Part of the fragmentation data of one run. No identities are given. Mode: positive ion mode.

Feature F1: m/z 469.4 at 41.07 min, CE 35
[425.1, 100]
[235.3, 82]
[451.2, 76]
[452.3, 49]
[458.9, 46]
[424.1, 31]
[453.2, 29]
[438.1, 29]
[460.0, 28]
[381.0, 26]
[453.9, 24]
[433.1, 24]
[426.2, 22]
[382.0, 22]

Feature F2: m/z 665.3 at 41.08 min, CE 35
[647.0, 100]
[615.1, 11]
[648.1, 6]
[633.1, 2]

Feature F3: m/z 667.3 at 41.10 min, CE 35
[635.2, 100]
[648.1, 44]
[636.2, 33]
[510.1, 20]
[452.3, 13]
[649.1, 11]
[617.2, 10]
[496.0, 8]
[511.1, 5]
[478.1, 5]
[616.3, 4]
[591.2, 4]
[618.3, 4]
[453.3, 3]

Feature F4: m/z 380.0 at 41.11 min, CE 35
[312.0, 100]
[311.0, 44]
[310.0, 19]
[313.0, 14]

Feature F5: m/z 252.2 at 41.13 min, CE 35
[207.0, 100]
[208.1, 8]
[175.1, 4]

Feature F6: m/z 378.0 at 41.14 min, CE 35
[310.0, 100]
[309.2, 25]
[311.0, 14]
[308.0, 4]

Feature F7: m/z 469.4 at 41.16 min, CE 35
[235.2, 100]
[451.0, 67]
[425.2, 47]
[452.1, 42]
[453.3, 41]
[423.5, 31]
[297.1, 30]
[427.5, 24]
[444.4, 20]
[459.3, 19]
[433.1, 18]
[237.0, 17]
[381.1, 17]
[379.9, 16]

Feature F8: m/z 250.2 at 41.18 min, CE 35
[173.0, 100]
[115.0, 29]
[117.0, 12]
[173.9, 11]
[175.0, 7]
[230.9, 7]
[101.0, 4]
[116.0, 3]
[133.1, 2]

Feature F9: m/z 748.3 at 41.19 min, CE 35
[417.1, 100]
[609.1, 15]
[330.0, 12]
[729.2, 9]
[385.0, 8]
[597.0, 6]
[581.3, 6]
[263.2, 4]
[730.2, 4]
[626.0, 4]
[265.1, 4]
[702.1, 4]
[418.2, 3]
[626.9, 3]

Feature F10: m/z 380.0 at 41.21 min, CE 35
[312.0, 100]
[311.0, 40]
[310.0, 25]
[313.0, 11]

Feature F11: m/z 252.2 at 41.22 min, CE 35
[207.1, 100]
[208.2, 10]
[175.1, 6]
[173.2, 3]

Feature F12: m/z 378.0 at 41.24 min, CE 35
[310.0, 100]
[309.2, 22]
[311.0, 11]
[308.0, 5]

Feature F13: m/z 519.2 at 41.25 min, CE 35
[501.0, 100]
[343.0, 79]
[325.2, 72]
[483.1, 41]
[250.9, 13]
[427.0, 10]
[233.1, 5]
[313.1, 5]
[371.0, 4]
[409.1, 4]
[271.3, 4]
[337.2, 4]
[379.1, 4]
[465.0, 3]

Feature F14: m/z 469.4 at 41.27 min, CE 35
[451.2, 100]
[452.3, 80]
[453.0, 72]
[235.3, 67]
[450.1, 65]
[427.2, 49]
[297.1, 43]
[424.1, 42]
[454.2, 41]
[381.0, 36]
[425.1, 34]
[440.2, 33]
[366.7, 31]
[458.8, 30]

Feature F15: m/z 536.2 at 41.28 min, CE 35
[518.8, 100]
[501.0, 46]
[342.9, 32]
[325.2, 8]
[483.2, 6]
[517.1, 2]
[427.1, 2]

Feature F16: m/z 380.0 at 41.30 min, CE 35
[312.0, 100]
[311.0, 48]
[310.0, 22]
[313.0, 13]

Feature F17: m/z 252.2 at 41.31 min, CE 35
[207.1, 100]
[208.1, 8]
[175.1, 4]

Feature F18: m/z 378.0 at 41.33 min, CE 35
[309.9, 100]
[309.1, 18]
[310.9, 14]
[308.0, 4]

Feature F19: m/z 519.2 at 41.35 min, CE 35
[501.0, 100]
[343.1, 79]
[325.1, 70]
[483.1, 43]
[251.0, 17]
[342.5, 9]
[232.9, 7]
[409.1, 7]
[427.2, 6]
[371.0, 5]
[503.2, 5]
[313.2, 4]
[215.3, 4]
[502.0, 4]

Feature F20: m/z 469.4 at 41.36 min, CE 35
[235.2, 100]
[452.4, 82]
[451.2, 54]
[427.6, 50]
[453.2, 48]
[450.1, 45]
[423.1, 37]
[306.2, 37]
[425.2, 34]
[334.3, 30]
[259.1, 27]
[408.9, 25]
[297.3, 23]
[424.3, 23]

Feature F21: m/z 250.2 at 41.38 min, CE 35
[173.0, 100]
[114.9, 30]
[174.1, 12]
[117.0, 10]
[175.1, 8]
[101.0, 8]
[231.0, 5]
[116.0, 2]

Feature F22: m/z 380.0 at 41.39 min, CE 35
[312.0, 100]
[311.0, 40]
[310.0, 16]
[313.1, 12]

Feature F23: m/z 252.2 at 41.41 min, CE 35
[207.1, 100]
[208.2, 11]
[175.1, 5]
[173.1, 3]
[211.0, 3]
[174.1, 2]
[235.1, 2]

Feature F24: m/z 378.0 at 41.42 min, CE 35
[310.0, 100]
[309.2, 22]
[311.1, 13]
[308.0, 4]

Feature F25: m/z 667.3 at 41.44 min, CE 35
[635.2, 100]
[510.1, 52]
[636.2, 34]
[452.2, 19]
[511.2, 15]
[478.2, 11]
[617.1, 10]
[496.0, 7]
[509.4, 7]
[508.2, 6]
[453.2, 5]
[649.1, 4]
[401.2, 3]
[618.3, 3]

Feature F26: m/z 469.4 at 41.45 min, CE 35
[235.2, 100]
[452.1, 41]
[451.0, 38]
[455.4, 37]
[453.2, 31]
[309.2, 28]
[439.2, 25]
[433.3, 24]
[450.0, 23]
[297.1, 23]
[381.0, 23]
[444.8, 22]
[293.1, 22]
[458.9, 20]

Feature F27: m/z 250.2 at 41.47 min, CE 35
[173.0, 100]
[115.0, 28]
[117.0, 13]
[173.9, 9]
[175.0, 7]
[101.1, 6]
[230.9, 5]
[116.0, 2]

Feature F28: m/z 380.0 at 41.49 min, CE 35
[312.0, 100]
[311.0, 45]
[310.0, 24]
[313.0, 10]

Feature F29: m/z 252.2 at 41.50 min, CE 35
[207.1, 100]
[208.1, 9]
[175.0, 5]

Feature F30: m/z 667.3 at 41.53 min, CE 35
[635.3, 100]
[510.2, 74]
[636.3, 26]
[511.3, 18]
[452.2, 16]
[617.2, 13]
[478.2, 11]
[496.0, 9]
[453.3, 5]
[631.1, 5]
[618.2, 4]
[649.2, 4]
[479.1, 4]
[607.2, 3]

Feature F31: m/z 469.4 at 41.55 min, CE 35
[235.2, 100]
[452.2, 68]
[451.1, 51]
[353.5, 33]
[425.0, 33]
[450.1, 24]
[458.8, 24]
[455.2, 24]
[422.7, 23]
[426.2, 23]
[439.4, 21]
[423.9, 18]
[433.1, 18]
[427.0, 17]

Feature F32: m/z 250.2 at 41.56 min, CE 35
[173.0, 100]
[115.0, 33]
[117.1, 11]
[174.1, 9]
[175.1, 8]
[101.1, 5]
[231.1, 5]
[133.0, 2]
[116.1, 2]
[190.9, 2]

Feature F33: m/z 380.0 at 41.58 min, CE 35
[312.0, 100]
[311.0, 41]
[310.0, 25]
[313.0, 10]

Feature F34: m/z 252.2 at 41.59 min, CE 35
[207.1, 100]
[208.2, 9]
[175.1, 6]
[195.1, 3]

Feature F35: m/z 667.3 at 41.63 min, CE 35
[635.2, 100]
[510.2, 94]
[636.3, 29]
[511.2, 19]
[452.2, 19]
[617.2, 12]
[478.3, 11]
[496.0, 8]
[631.2, 6]
[453.4, 5]
[618.3, 4]
[649.2, 4]
[591.2, 4]
[479.3, 3]

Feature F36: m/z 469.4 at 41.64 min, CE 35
[452.1, 100]
[235.3, 94]
[451.1, 62]
[381.4, 40]
[453.0, 35]
[453.8, 25]
[449.9, 25]
[458.9, 23]
[455.0, 23]
[306.0, 21]
[449.0, 19]
[437.4, 19]
[408.2, 19]
[425.1, 17]

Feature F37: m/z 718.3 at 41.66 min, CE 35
[387.1, 100]
[209.1, 55]
[417.0, 28]
[578.9, 25]
[330.0, 13]
[388.1, 11]
[385.0, 10]
[263.2, 9]
[312.1, 8]
[567.0, 8]
[551.0, 6]
[223.2, 6]
[357.1, 6]
[699.0, 5]

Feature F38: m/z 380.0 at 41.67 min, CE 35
[312.0, 100]
[311.0, 39]
[310.0, 18]
[313.0, 12]

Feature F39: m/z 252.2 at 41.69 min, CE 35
[207.1, 100]
[208.2, 10]
[175.2, 5]

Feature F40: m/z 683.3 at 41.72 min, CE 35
[664.2, 100]
[663.2, 64]
[665.2, 56]
[321.0, 42]
[649.2, 36]
[339.0, 26]
[507.2, 25]
[650.2, 22]
[644.9, 19]
[500.9, 19]
[337.2, 18]
[207.1, 15]
[647.1, 14]
[470.6, 14]

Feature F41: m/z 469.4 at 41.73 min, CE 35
[452.2, 100]
[235.2, 71]
[451.2, 49]
[450.5, 42]
[453.2, 42]
[423.0, 29]
[425.2, 27]
[424.2, 24]
[439.2, 21]
[379.0, 21]
[445.9, 19]
[458.9, 19]
[381.9, 18]
[167.1, 17]

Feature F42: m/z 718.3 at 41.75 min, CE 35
[387.1, 100]
[209.2, 42]
[417.0, 38]
[579.1, 25]
[385.0, 13]
[388.1, 9]
[263.2, 9]
[330.2, 9]
[418.0, 7]
[312.1, 6]
[566.8, 5]
[596.7, 5]
[357.2, 4]
[551.1, 4]

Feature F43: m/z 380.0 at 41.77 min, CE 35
[311.9, 100]
[310.9, 44]
[310.0, 16]
[312.9, 12]

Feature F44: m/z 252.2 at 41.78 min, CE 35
[207.1, 100]
[208.2, 11]
[175.0, 5]
[173.0, 2]

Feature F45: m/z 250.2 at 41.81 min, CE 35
[173.0, 100]
[115.0, 31]
[117.0, 12]
[174.0, 10]
[175.0, 7]
[101.0, 5]
[230.9, 5]

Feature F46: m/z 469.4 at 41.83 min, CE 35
[235.3, 100]
[452.3, 83]
[451.3, 67]
[450.7, 35]
[423.2, 28]
[458.9, 28]
[459.9, 24]
[380.2, 21]
[315.2, 21]
[427.6, 20]
[453.1, 20]
[454.2, 20]
[437.1, 18]
[425.1, 18]

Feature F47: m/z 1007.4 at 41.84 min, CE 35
[963.3, 100]
[964.4, 69]
[961.2, 38]
[987.2, 34]
[989.0, 30]
[973.0, 28]
[962.2, 26]
[989.9, 26]
[988.2, 21]
[974.2, 20]
[976.5, 20]
[831.3, 20]
[845.0, 16]
[975.1, 15]

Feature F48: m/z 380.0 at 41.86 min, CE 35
[311.9, 100]
[311.0, 42]
[310.0, 29]
[312.9, 12]

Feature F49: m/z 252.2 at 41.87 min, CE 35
[207.1, 100]
[208.1, 10]

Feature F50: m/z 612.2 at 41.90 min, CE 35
[593.9, 100]
[305.1, 62]
[398.3, 52]
[449.2, 46]
[569.4, 35]
[448.2, 23]
[397.3, 21]
[578.3, 20]
[436.2, 17]
[575.9, 11]
[450.2, 11]
[417.8, 10]
[437.2, 7]
[399.4, 7]

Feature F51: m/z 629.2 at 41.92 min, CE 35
[611.9, 100]
[593.7, 33]
[611.3, 11]
[585.2, 3]

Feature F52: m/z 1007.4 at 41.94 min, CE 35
[963.2, 100]
[989.3, 68]
[964.3, 67]
[973.2, 62]
[974.3, 59]
[987.4, 56]
[960.9, 44]
[629.0, 35]
[961.9, 32]
[990.4, 30]
[971.9, 26]
[988.3, 24]
[885.0, 24]
[941.2, 23]

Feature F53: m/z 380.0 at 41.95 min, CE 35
[311.9, 100]
[310.9, 41]
[310.0, 14]
[312.9, 12]

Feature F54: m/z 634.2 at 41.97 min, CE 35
[448.1, 100]
[345.1, 36]
[363.1, 34]
[458.1, 20]
[449.1, 14]
[616.1, 5]
[361.1, 5]
[346.3, 4]
[459.2, 4]
[272.1, 3]
[364.2, 3]
[312.2, 2]
[187.2, 2]
[404.3, 2]

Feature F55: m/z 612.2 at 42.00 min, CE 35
[593.8, 100]
[305.1, 69]
[398.3, 20]
[569.3, 19]
[449.2, 18]
[436.0, 15]
[417.9, 11]
[397.3, 10]
[575.8, 9]
[448.2, 8]
[578.4, 6]
[450.3, 4]
[399.2, 3]
[195.2, 3]

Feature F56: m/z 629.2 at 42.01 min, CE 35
[611.9, 100]
[593.8, 30]

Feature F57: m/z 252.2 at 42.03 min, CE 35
[207.1, 100]
[208.2, 11]
[175.1, 5]
[117.1, 2]
[115.1, 2]

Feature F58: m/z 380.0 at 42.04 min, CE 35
[311.9, 100]
[311.0, 43]
[310.0, 22]
[313.0, 14]

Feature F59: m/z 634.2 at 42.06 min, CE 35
[448.1, 100]
[363.1, 30]
[345.1, 30]
[458.2, 19]
[449.2, 15]
[459.2, 5]
[272.0, 5]
[616.2, 5]
[361.2, 4]
[364.2, 4]
[312.2, 3]
[346.2, 3]
[404.2, 2]
[615.3, 2]

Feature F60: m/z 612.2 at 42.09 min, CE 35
[593.8, 100]
[305.1, 69]
[398.2, 64]
[449.2, 62]
[397.3, 24]
[436.0, 22]
[448.2, 21]
[578.3, 19]
[417.8, 12]
[450.3, 11]
[437.1, 11]
[569.3, 10]
[195.1, 10]
[575.9, 9]

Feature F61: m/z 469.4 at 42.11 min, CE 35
[235.2, 100]
[452.0, 87]
[381.2, 64]
[450.1, 59]
[450.9, 57]
[453.0, 46]
[423.4, 36]
[453.7, 29]
[425.3, 26]
[382.0, 25]
[380.3, 24]
[458.8, 23]
[439.1, 22]
[444.8, 20]

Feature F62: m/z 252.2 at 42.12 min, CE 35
[207.1, 100]
[208.1, 8]
[175.1, 3]
[174.1, 2]

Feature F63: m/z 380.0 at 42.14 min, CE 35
[312.0, 100]
[311.0, 38]
[310.0, 14]
[313.0, 11]

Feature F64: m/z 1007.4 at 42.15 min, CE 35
[987.2, 100]
[961.1, 73]
[975.1, 59]
[988.3, 59]
[973.1, 54]
[759.2, 49]
[989.4, 46]
[963.4, 44]
[810.9, 38]
[845.1, 34]
[976.2, 34]
[814.6, 33]
[970.5, 32]
[990.5, 28]

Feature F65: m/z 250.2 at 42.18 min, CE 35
[173.0, 100]
[115.0, 31]
[117.0, 12]
[174.0, 11]
[101.0, 7]
[175.0, 7]
[230.9, 6]
[116.0, 2]

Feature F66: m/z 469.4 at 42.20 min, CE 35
[235.2, 100]
[451.0, 72]
[453.5, 42]
[452.1, 39]
[449.9, 31]
[297.2, 28]
[423.1, 28]
[387.2, 25]
[425.2, 25]
[460.0, 25]
[439.2, 22]
[315.1, 22]
[399.2, 20]
[433.1, 20]

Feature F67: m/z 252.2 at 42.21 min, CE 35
[207.1, 100]
[208.2, 13]
[175.0, 3]
[174.3, 3]

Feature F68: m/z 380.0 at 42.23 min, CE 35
[311.9, 100]
[310.9, 39]
[310.0, 19]
[312.9, 13]

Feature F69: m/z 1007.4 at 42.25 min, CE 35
[988.0, 100]
[961.3, 84]
[989.2, 69]
[987.0, 57]
[975.4, 52]
[963.4, 48]
[843.1, 44]
[962.6, 35]
[845.2, 34]
[681.4, 34]
[964.4, 33]
[974.4, 31]
[990.1, 29]
[956.9, 27]

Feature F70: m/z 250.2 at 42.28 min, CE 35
[173.0, 100]
[115.0, 32]
[117.0, 13]
[174.1, 12]
[175.1, 7]
[101.1, 5]
[231.0, 4]
[116.2, 3]

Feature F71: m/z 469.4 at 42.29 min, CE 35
[235.3, 100]
[451.3, 85]
[387.2, 65]
[381.3, 48]
[452.3, 47]
[423.1, 37]
[425.2, 31]
[297.1, 30]
[450.3, 29]
[380.4, 25]
[203.3, 24]
[427.2, 24]
[444.5, 22]
[453.2, 21]

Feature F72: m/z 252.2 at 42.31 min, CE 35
[207.0, 100]
[208.1, 8]
[175.1, 4]
[173.0, 2]

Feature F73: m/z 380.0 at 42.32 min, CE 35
[312.0, 100]
[311.0, 45]
[310.0, 16]
[313.0, 13]

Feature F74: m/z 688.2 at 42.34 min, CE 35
[387.0, 100]
[549.0, 28]
[263.0, 17]
[388.0, 9]
[355.2, 5]
[369.1, 5]
[566.5, 4]
[300.0, 4]
[550.1, 4]
[351.2, 3]
[657.2, 2]
[282.0, 2]
[235.1, 2]

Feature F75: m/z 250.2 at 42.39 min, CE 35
[173.0, 100]
[115.0, 35]
[117.0, 11]
[174.1, 7]
[175.0, 7]
[101.2, 5]
[231.1, 5]
[116.1, 2]

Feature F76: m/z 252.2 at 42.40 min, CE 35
[207.1, 100]
[208.2, 10]
[175.1, 3]

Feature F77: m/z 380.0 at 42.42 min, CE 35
[311.9, 100]
[310.9, 44]
[309.9, 20]
[312.9, 12]

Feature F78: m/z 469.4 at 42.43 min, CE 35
[235.3, 100]
[381.3, 61]
[451.1, 60]
[452.3, 51]
[449.9, 28]
[453.3, 28]
[425.2, 27]
[458.9, 25]
[423.1, 24]
[459.9, 24]
[380.5, 23]
[439.1, 18]
[297.1, 18]
[427.0, 18]

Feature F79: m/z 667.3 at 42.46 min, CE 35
[635.2, 100]
[636.3, 35]
[452.3, 11]
[510.2, 10]
[617.2, 8]
[496.0, 7]
[648.2, 5]
[618.3, 4]
[478.3, 4]
[649.1, 4]
[453.2, 3]
[511.2, 3]
[591.2, 3]

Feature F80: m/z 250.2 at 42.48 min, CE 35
[173.0, 100]
[115.0, 32]
[174.1, 11]
[117.0, 11]
[175.1, 6]
[231.0, 5]
[101.0, 5]
[116.0, 3]

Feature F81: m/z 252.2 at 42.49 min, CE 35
[207.1, 100]
[208.2, 10]
[175.2, 5]
[233.0, 3]
[235.0, 2]
[174.1, 2]
[173.2, 2]

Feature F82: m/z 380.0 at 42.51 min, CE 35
[312.0, 100]
[311.0, 42]
[309.9, 17]
[312.9, 13]

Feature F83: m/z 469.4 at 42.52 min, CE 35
[381.1, 100]
[365.3, 52]
[381.8, 47]
[452.1, 39]
[300.3, 30]
[453.2, 30]
[235.2, 22]
[407.8, 16]
[425.1, 12]
[451.1, 12]
[444.4, 10]
[423.0, 10]
[460.0, 10]
[450.0, 10]

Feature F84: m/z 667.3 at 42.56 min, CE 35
[635.2, 100]
[636.2, 32]
[452.2, 12]
[510.2, 11]
[617.2, 10]
[496.0, 7]
[618.3, 5]
[453.3, 3]
[591.2, 3]
[478.3, 3]
[511.1, 3]

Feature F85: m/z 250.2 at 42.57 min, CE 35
[173.0, 100]
[115.0, 35]
[117.1, 9]
[174.1, 7]
[101.0, 7]
[175.0, 7]
[231.0, 7]
[116.5, 5]
[133.0, 2]

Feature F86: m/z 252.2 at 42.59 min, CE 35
[207.1, 100]
[208.1, 10]
[175.0, 3]
[195.0, 3]

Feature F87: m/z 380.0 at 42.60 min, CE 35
[311.9, 100]
[311.0, 39]
[309.9, 20]
[313.0, 13]

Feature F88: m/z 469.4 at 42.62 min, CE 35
[381.0, 100]
[452.3, 59]
[235.3, 59]
[451.1, 49]
[381.9, 46]
[365.0, 39]
[453.4, 30]
[450.1, 27]
[407.6, 18]
[300.2, 16]
[365.8, 16]
[425.2, 13]
[449.1, 13]
[459.4, 13]

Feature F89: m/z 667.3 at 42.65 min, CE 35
[635.2, 100]
[636.2, 33]
[452.3, 13]
[510.2, 11]
[617.3, 9]
[496.0, 6]
[453.3, 4]
[478.2, 3]
[618.3, 3]
[591.2, 3]
[647.9, 2]
[511.3, 2]

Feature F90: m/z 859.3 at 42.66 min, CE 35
[840.2, 100]
[839.1, 77]
[841.4, 57]
[813.3, 54]
[815.6, 44]
[771.8, 41]
[814.5, 32]
[553.5, 29]
[809.1, 29]
[683.5, 26]
[773.1, 24]
[725.5, 24]
[771.0, 24]
[682.1, 23]

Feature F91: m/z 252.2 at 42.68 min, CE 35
[207.1, 100]
[208.1, 8]
[195.2, 2]

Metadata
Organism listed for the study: Lotus japonicus
Mass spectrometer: LTQ-FT (Thermo Fisher Scientific)
Run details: organism: Lotus japonicus; ecotype: MG-20; tissue: stem
Title: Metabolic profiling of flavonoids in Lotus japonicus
